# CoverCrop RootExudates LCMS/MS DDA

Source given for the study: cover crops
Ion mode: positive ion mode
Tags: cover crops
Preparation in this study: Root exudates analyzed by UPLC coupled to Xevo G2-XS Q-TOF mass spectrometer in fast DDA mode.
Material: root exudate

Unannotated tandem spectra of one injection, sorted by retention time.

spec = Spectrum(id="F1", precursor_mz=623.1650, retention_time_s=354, mass_to_charge=[623.1724, 229.0515, 207.0647, 265.1102, 149.0256, 166.0882, 399.1048, 229.0287, 606.3679, 469.0173], rel_int=[1000, 211, 157, 120, 96, 76, 62, 54, 53, 51])

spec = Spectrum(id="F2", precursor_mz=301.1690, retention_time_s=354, mass_to_charge=[219.0432, 241.1291, 238.1731, 176.9709, 229.1830, 176.1476, 179.0972, 205.1874, 145.1068, 137.0710], rel_int=[1000, 783, 354, 336, 330, 292, 286, 280, 273, 261])

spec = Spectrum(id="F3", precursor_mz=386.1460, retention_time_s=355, mass_to_charge=[304.0977, 286.0871, 260.1063, 260.1194, 305.0993, 149.0234, 207.0649, 287.0866, 305.1132, 213.0753], rel_int=[1000, 885, 295, 104, 88, 78, 68, 66, 62, 50])

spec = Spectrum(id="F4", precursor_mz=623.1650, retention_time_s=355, mass_to_charge=[623.1743, 229.0489, 265.1076, 573.9245, 278.9975, 207.0666, 310.1105, 399.1053, 209.1100, 305.1011], rel_int=[1000, 140, 49, 40, 39, 38, 27, 27, 26, 26])

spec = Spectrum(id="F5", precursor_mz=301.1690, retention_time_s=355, mass_to_charge=[220.1426, 179.1118, 190.1353, 218.1616, 178.0306, 195.1181, 83.0840, 230.1230, 219.0486, 158.1000], rel_int=[1000, 771, 651, 603, 590, 542, 518, 470, 450, 422])

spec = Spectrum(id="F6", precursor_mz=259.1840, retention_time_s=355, mass_to_charge=[177.1386, 178.1523, 160.0619, 95.0607, 177.0629, 189.0091, 160.0829, 149.0215, 91.0549, 150.0943], rel_int=[1000, 102, 74, 66, 47, 45, 37, 36, 29, 29])

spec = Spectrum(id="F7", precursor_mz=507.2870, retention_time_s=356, mass_to_charge=[265.1092, 262.1817, 334.1608, 207.0678, 462.1480, 149.0186, 253.1275, 267.1132, 353.0719, 266.1102], rel_int=[1000, 573, 558, 535, 482, 466, 466, 459, 451, 441])

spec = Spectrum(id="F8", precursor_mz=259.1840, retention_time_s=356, mass_to_charge=[177.1404, 95.0634, 128.0615, 204.9634, 177.0650, 149.0212, 147.1178, 141.0151, 136.9270, 161.0694], rel_int=[1000, 114, 46, 44, 42, 41, 39, 38, 35, 34])

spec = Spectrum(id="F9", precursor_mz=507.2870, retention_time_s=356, mass_to_charge=[489.2578, 240.1239, 177.0986, 491.4130, 114.0897, 268.1624, 421.0995, 207.0761, 114.0984, 444.1519], rel_int=[1000, 606, 559, 551, 527, 520, 457, 449, 439, 425])

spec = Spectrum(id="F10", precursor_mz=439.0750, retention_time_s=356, mass_to_charge=[149.0239, 291.0857, 207.0641, 251.0923, 233.0426, 189.0542, 207.0774, 193.0483, 292.0886, 157.0541], rel_int=[1000, 551, 456, 307, 247, 175, 115, 88, 69, 62])

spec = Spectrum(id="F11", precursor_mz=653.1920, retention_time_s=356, mass_to_charge=[265.1109, 421.1120, 229.0526, 422.1246, 149.0229, 461.1418, 636.2761, 179.0346, 329.0921, 455.1084], rel_int=[1000, 807, 285, 263, 256, 230, 227, 212, 182, 175])

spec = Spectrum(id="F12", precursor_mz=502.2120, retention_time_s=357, mass_to_charge=[265.1084, 207.0641, 149.0236, 220.1309, 288.1233, 266.1284, 229.0489, 484.2399, 422.3251, 208.0739], rel_int=[1000, 241, 168, 153, 77, 71, 69, 54, 45, 44])

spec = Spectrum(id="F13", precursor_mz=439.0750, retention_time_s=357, mass_to_charge=[149.0246, 291.0847, 207.0670, 251.0932, 233.0435, 292.0926, 189.0558, 193.0521, 265.1169, 157.0496], rel_int=[1000, 717, 602, 492, 197, 139, 135, 132, 65, 56])

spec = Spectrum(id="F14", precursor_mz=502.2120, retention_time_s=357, mass_to_charge=[265.1074, 220.1354, 265.1231, 266.1155, 149.0272, 207.0643, 133.0889, 139.0731, 311.1302, 207.0387], rel_int=[1000, 208, 150, 125, 109, 108, 75, 67, 65, 64])

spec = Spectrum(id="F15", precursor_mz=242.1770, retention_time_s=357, mass_to_charge=[83.0924, 91.0563, 83.0850, 153.0742, 79.0551, 197.1050, 147.0079, 100.1146, 97.1043, 147.0468], rel_int=[1000, 956, 644, 640, 623, 556, 538, 519, 494, 423])

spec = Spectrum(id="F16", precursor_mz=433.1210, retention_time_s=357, mass_to_charge=[247.0536, 247.0644, 215.0518, 149.0263, 211.0181, 187.0959, 328.2130, 216.1928, 299.1237, 393.1297], rel_int=[1000, 603, 375, 343, 236, 180, 166, 164, 164, 164])

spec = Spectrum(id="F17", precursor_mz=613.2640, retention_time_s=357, mass_to_charge=[465.2776, 215.0970, 596.3145, 157.0603, 277.0779, 207.0659, 265.1028, 523.3473, 321.0631, 112.1244], rel_int=[1000, 700, 609, 480, 416, 408, 350, 315, 274, 262])

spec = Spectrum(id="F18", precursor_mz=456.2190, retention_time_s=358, mass_to_charge=[149.0225, 207.0637, 149.0337, 289.1550, 285.0850, 157.0516, 207.0848, 207.0712, 336.2254, 265.1065], rel_int=[1000, 572, 508, 465, 402, 353, 307, 255, 251, 227])

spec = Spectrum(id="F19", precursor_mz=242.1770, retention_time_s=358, mass_to_charge=[83.0864, 125.0991, 100.1091, 97.1025, 107.0845, 157.0715, 91.0588, 147.0103, 95.0889, 128.0644], rel_int=[1000, 788, 764, 680, 412, 408, 380, 355, 334, 322])

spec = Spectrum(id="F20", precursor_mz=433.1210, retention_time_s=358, mass_to_charge=[247.0584, 247.0496, 215.0571, 247.0681, 207.0609, 187.1042, 87.0538, 255.1483, 149.0288, 219.1036], rel_int=[1000, 484, 445, 435, 389, 276, 275, 223, 208, 198])

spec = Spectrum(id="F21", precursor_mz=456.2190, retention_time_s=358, mass_to_charge=[207.0717, 456.2173, 149.0233, 207.0625, 150.0299, 374.1376, 114.0917, 149.0324, 265.1112, 215.1115], rel_int=[1000, 853, 765, 623, 576, 566, 516, 497, 488, 404])

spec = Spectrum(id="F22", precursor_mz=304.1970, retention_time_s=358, mass_to_charge=[276.2337, 194.1545, 177.1245, 149.1375, 194.1620, 277.2358, 304.1996, 107.0586, 223.0849, 135.1197], rel_int=[1000, 422, 216, 185, 183, 167, 131, 122, 120, 110])

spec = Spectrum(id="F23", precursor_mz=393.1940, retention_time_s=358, mass_to_charge=[393.1947, 187.1568, 137.0649, 207.0776, 149.0184, 317.1264, 312.1578, 347.2603, 174.1495, 131.0833], rel_int=[1000, 324, 218, 216, 214, 199, 195, 190, 187, 162])

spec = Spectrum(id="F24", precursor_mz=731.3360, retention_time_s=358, mass_to_charge=[731.3442, 583.3420, 668.7847, 522.3207, 207.0594, 403.1179, 636.4158, 465.2189, 318.1852, 265.1066], rel_int=[1000, 90, 81, 69, 58, 52, 50, 49, 47, 46])

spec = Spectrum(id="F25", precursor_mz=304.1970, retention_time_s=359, mass_to_charge=[194.1576, 276.2383, 149.1344, 179.1562, 276.2271, 223.1570, 277.2393, 177.1313, 194.1450, 222.1409], rel_int=[1000, 845, 778, 703, 701, 488, 444, 408, 352, 268])

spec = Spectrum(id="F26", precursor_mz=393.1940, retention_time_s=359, mass_to_charge=[149.0231, 207.0633, 386.2317, 265.1156, 393.1882, 352.1640, 149.0293, 251.0947, 336.1437, 229.0678], rel_int=[1000, 774, 427, 397, 337, 327, 323, 267, 264, 263])

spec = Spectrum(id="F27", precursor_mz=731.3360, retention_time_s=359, mass_to_charge=[403.1038, 700.4102, 638.0113, 542.7062, 592.7941, 588.1691, 723.3207, 425.0906, 246.0990, 651.3806], rel_int=[1000, 520, 510, 422, 422, 392, 392, 382, 353, 353])

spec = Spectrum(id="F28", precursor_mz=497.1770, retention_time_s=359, mass_to_charge=[207.0660, 149.0250, 265.1143, 114.0921, 247.0973, 189.0567, 265.1005, 296.2502, 324.7517, 229.0477], rel_int=[1000, 641, 413, 398, 270, 255, 251, 203, 199, 180])

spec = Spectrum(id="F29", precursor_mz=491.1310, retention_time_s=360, mass_to_charge=[265.1081, 473.2029, 432.2557, 179.0357, 387.1193, 135.1280, 371.1033, 375.1500, 282.1576, 215.0546], rel_int=[1000, 402, 313, 303, 294, 254, 222, 221, 211, 204])

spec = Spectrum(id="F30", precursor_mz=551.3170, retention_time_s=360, mass_to_charge=[207.0630, 452.2691, 493.1650, 284.2478, 520.2977, 265.1051, 265.1172, 203.1080, 324.1919, 262.1540], rel_int=[1000, 653, 507, 494, 481, 467, 427, 374, 347, 327])
